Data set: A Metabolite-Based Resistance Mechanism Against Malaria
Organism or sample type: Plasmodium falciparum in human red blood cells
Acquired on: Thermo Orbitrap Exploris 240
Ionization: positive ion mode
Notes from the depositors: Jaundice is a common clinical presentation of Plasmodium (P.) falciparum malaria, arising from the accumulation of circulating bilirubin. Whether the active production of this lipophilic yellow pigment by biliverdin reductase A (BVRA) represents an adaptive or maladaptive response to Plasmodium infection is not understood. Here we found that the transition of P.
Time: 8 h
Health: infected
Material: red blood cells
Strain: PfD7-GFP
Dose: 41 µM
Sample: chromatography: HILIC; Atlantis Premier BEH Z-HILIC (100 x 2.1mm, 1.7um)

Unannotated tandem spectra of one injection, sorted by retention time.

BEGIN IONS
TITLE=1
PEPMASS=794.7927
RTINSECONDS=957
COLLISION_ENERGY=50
84.0809 65
110.0715 100
135.0213 36
153.9328 39
244.1430 39
END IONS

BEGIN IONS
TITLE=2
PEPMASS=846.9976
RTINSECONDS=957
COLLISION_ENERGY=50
441.0288 92
638.6609 100
END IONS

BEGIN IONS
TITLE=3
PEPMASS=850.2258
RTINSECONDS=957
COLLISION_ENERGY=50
767.4506 100
END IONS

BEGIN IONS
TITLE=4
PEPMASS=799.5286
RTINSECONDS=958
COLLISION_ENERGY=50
553.3052 58
728.3944 58
763.0455 79
767.4354 100
END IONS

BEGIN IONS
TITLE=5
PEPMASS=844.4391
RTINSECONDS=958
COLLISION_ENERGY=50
654.3572 94
655.3649 83
767.4429 81
772.4156 90
820.4706 100
END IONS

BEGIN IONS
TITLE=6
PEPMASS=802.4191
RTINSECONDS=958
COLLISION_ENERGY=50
479.4909 100
479.8603 71
529.6863 74
549.2009 89
562.7715 75
595.9844 88
660.0511 83
666.9329 79
678.9014 68
786.3676 89
END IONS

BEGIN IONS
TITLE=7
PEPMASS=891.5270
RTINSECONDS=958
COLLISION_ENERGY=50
467.1888 52
497.2147 42
524.2471 32
546.2568 28
553.3032 38
554.2985 29
593.3343 27
607.3530 33
637.3290 32
654.3620 100
655.3561 37
728.3812 29
767.4491 99
768.4465 42
820.4865 66
867.5020 30
878.4756 30
887.5851 37
END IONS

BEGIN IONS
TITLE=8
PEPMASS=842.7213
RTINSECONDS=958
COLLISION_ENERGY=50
654.3578 100
767.4370 68
768.4437 87
800.6267 65
END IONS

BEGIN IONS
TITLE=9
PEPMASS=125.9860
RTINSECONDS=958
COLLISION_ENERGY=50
53.4113 91
84.9601 100
102.1679 78
END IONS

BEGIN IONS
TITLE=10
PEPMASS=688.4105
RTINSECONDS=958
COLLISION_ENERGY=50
688.5021 100
987.3702 79
2517.9729 78
END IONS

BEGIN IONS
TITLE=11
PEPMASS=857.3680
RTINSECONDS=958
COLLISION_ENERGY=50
476.5372 100
END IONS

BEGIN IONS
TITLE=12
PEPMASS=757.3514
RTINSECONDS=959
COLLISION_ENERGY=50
524.2457 33
553.3121 28
621.3495 26
636.8481 42
637.3353 33
654.3601 100
749.4424 44
755.1068 53
END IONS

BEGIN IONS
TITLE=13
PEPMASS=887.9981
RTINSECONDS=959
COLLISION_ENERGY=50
110.0710 100
120.0812 33
129.1022 40
258.1531 15
END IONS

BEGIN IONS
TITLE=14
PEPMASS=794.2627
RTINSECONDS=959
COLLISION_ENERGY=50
86.0963 63
110.0716 100
168.1784 47
256.0138 50
337.1833 56
428.9265 50
440.3521 47
592.1343 52
677.5430 54
END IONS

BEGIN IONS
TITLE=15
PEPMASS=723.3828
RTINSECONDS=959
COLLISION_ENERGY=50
403.1442 98
446.4474 87
456.0205 71
467.1955 83
491.6040 100
497.7221 93
559.7202 84
613.3439 82
619.1259 92
END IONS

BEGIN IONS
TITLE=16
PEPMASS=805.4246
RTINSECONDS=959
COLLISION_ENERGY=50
519.3635 100
END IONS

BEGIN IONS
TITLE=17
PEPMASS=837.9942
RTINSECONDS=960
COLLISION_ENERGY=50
110.0714 100
129.0901 24
129.1025 52
302.2908 23
END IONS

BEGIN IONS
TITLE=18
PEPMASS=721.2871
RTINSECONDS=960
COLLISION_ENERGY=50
523.2361 88
553.3064 100
END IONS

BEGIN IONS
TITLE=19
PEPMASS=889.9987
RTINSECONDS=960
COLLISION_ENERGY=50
400.1651 50
441.2021 27
445.2019 28
467.1884 38
484.2847 30
546.2600 29
553.3140 60
654.3600 100
655.3678 28
693.3820 32
749.4371 41
767.4487 72
772.4333 61
772.9167 27
831.4598 26
839.4340 30
866.4974 34
884.4865 35
END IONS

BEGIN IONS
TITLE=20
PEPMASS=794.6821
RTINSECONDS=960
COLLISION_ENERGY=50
84.0811 46
110.0715 100
158.8482 41
210.9212 38
311.3427 42
489.4575 45
756.0621 39
772.4689 39
END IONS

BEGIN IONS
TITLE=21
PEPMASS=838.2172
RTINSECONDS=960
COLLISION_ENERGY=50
110.0715 100
120.0808 32
129.1021 32
152.8860 25
END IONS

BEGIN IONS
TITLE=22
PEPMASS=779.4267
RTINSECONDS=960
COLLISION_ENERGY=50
815.1308 92
826.6690 98
2801.8398 100
2966.6299 94
END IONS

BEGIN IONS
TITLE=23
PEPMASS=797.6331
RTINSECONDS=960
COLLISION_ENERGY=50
445.2085 28
467.1868 40
524.2496 34
553.3083 33
554.2944 38
591.2941 27
620.8605 28
623.3190 30
637.3232 26
654.3565 100
655.3640 41
737.4157 23
749.4376 42
750.4461 23
767.4468 86
768.4465 31
772.9321 36
794.4064 25
END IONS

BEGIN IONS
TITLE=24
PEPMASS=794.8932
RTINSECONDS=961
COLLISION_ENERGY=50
84.0814 37
94.0694 41
110.0716 100
129.1021 41
143.8649 39
176.8375 43
437.0324 40
764.3248 46
END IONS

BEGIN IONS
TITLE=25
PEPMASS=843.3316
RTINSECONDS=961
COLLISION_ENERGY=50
467.1891 45
524.2402 48
553.3115 48
654.3583 100
767.4413 60
820.4844 59
END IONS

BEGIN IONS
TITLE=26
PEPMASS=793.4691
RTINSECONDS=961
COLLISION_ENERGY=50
110.0714 100
123.8592 56
176.3236 57
391.5983 55
END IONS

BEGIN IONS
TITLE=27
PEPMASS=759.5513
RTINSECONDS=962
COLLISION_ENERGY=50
654.3648 100
END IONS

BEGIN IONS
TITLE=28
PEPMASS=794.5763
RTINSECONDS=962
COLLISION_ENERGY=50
1476.0419 93
1659.0769 98
5998.9077 100
END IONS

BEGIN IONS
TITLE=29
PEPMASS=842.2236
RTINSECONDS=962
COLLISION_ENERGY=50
654.3534 50
737.4037 33
767.4460 100
792.4263 41
837.4558 38
839.0587 42
END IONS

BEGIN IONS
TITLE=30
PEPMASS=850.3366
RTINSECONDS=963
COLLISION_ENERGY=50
641.3573 100
END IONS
